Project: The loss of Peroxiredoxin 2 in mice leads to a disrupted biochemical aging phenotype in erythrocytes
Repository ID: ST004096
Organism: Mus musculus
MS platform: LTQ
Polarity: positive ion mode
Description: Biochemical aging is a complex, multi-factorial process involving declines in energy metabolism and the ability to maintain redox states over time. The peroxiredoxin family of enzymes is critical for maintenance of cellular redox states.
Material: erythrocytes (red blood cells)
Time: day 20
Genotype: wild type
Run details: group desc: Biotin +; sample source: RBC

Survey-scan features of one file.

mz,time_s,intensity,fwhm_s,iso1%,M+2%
101.2,373,1.1e5,17,-,-
666.3,373,1.1e5,2,50,17
186.9,374,1.1e5,14,-,-
724.3,374,1.0e5,5,-,-
180.1,374,3.5e5,7,-,-
204.1,374,8.9e4,4,-,-
423.1,375,4.2e5,3,34,9
830.6,375,1.3e5,6,-,-
441.4,375,1.3e5,4,33,-
435.5,375,3.1e5,4,37,12
434.8,375,1.9e5,3,-,-
419.1,375,1.5e6,3,24,8
853.8,375,3.8e5,2,33,20
852.9,375,2.7e5,2,-,-
859.1,375,1.2e5,3,54,-
829.5,376,2.6e5,4,-,-
435.9,376,2.2e5,3,-,-
196.8,376,2.2e5,20,-,-
434.2,376,1.4e5,3,-,-
764.3,376,3.4e5,3,52,16
828.4,376,1.5e5,4,-,-
433.4,376,1.4e5,4,-,-
807.6,376,9.8e4,5,-,-
163.1,376,9.1e4,21,-,-
811.1,377,5.0e5,3,49,-
102.2,377,4.0e5,25,-,-
417.4,377,3.4e5,2,-,-
826.8,377,3.1e5,3,-,-
829.1,377,2.9e5,5,66,-
824.8,377,1.8e5,3,-,-
410.6,377,1.5e5,5,-,-
834.8,377,1.4e5,2,-,-
431.3,377,1.2e5,2,-,-
804.6,377,1.1e5,3,-,-
164.9,377,4.8e5,8,19,-
167.0,377,1.6e5,51,-,-
205.0,379,1.5e5,2,-,-
324.3,379,1.4e5,26,-,-
198.0,380,1.5e5,17,-,-
336.8,380,1.1e5,7,23,-
169.1,380,1.3e5,45,-,-
172.1,380,9.3e4,5,-,-
152.1,381,1.0e5,39,-,-
135.2,382,1.5e5,23,-,-
195.8,383,1.1e6,16,-,-
164.0,384,2.2e5,21,-,-
151.1,386,2.3e5,30,-,-
394.5,388,1.1e5,2,-,-
182.0,388,1.2e5,41,-,-
150.1,388,8.9e4,35,-,-
168.1,389,1.1e5,40,-,-
193.9,390,9.1e4,20,-,-
209.8,392,1.7e5,25,-,-
195.2,400,9.4e4,12,-,-
148.1,401,1.9e5,2,-,-
127.2,401,1.1e5,2,-,-
147.1,401,1.1e5,2,-,-
131.1,401,9.5e4,2,-,-
148.1,442,2.2e5,2,-,-
147.2,442,1.2e5,2,-,-
